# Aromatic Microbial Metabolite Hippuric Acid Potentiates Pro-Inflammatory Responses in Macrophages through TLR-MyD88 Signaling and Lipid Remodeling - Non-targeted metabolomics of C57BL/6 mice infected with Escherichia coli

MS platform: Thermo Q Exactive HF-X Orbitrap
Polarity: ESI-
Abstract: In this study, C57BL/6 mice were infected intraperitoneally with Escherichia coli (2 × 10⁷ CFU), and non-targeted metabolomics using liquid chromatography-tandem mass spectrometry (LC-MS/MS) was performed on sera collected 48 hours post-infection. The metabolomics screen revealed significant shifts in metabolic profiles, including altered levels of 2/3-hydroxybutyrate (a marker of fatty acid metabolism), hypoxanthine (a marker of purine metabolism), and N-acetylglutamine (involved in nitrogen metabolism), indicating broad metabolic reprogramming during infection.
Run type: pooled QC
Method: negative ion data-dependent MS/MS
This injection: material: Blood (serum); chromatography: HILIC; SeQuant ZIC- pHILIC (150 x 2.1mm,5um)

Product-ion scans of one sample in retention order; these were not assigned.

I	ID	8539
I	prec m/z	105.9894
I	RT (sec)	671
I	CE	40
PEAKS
MZ:59.9964 intensity:100
MZ:61.0307 intensity:3
MZ:78.9589 intensity:13
MZ:89.9929 intensity:4
MZ:105.9892 intensity:14

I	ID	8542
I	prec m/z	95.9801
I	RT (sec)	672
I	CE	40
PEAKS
MZ:52.9250 intensity:3
MZ:77.9696 intensity:100
MZ:78.9590 intensity:10
MZ:79.9573 intensity:10
MZ:95.9803 intensity:31

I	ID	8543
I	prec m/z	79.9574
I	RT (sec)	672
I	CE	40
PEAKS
MZ:61.9882 intensity:15
MZ:73.4343 intensity:4
MZ:79.9574 intensity:100

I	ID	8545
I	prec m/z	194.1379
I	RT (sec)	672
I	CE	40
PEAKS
MZ:96.9600 intensity:100

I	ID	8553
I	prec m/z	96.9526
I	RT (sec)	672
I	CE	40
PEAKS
MZ:79.9574 intensity:100

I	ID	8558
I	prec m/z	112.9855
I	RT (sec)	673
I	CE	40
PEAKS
MZ:68.9958 intensity:100
MZ:78.7975 intensity:22

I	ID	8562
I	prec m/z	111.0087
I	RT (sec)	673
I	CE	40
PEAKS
MZ:65.9983 intensity:10
MZ:67.0189 intensity:91
MZ:111.0088 intensity:100

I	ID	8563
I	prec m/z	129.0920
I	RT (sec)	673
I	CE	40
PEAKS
MZ:58.6867 intensity:29
MZ:85.0295 intensity:99
MZ:86.1788 intensity:29
MZ:112.9160 intensity:29
MZ:129.0924 intensity:100

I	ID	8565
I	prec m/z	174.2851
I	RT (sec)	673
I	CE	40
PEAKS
MZ:78.9590 intensity:39
MZ:156.9460 intensity:100

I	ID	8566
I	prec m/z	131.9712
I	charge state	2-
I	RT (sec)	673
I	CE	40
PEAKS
MZ:89.9256 intensity:98
MZ:90.9333 intensity:59
MZ:91.8165 intensity:33
MZ:129.1451 intensity:33
MZ:145.9523 intensity:36
MZ:150.5788 intensity:30
MZ:160.1997 intensity:39
MZ:171.2449 intensity:34
MZ:200.9185 intensity:32
MZ:214.5664 intensity:39
MZ:227.2208 intensity:100

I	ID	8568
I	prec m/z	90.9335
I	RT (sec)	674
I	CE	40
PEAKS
MZ:59.9672 intensity:7
MZ:74.9908 intensity:100
MZ:90.9335 intensity:39

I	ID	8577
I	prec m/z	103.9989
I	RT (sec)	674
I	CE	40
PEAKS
MZ:53.5856 intensity:44
MZ:60.0089 intensity:100
MZ:91.0974 intensity:38
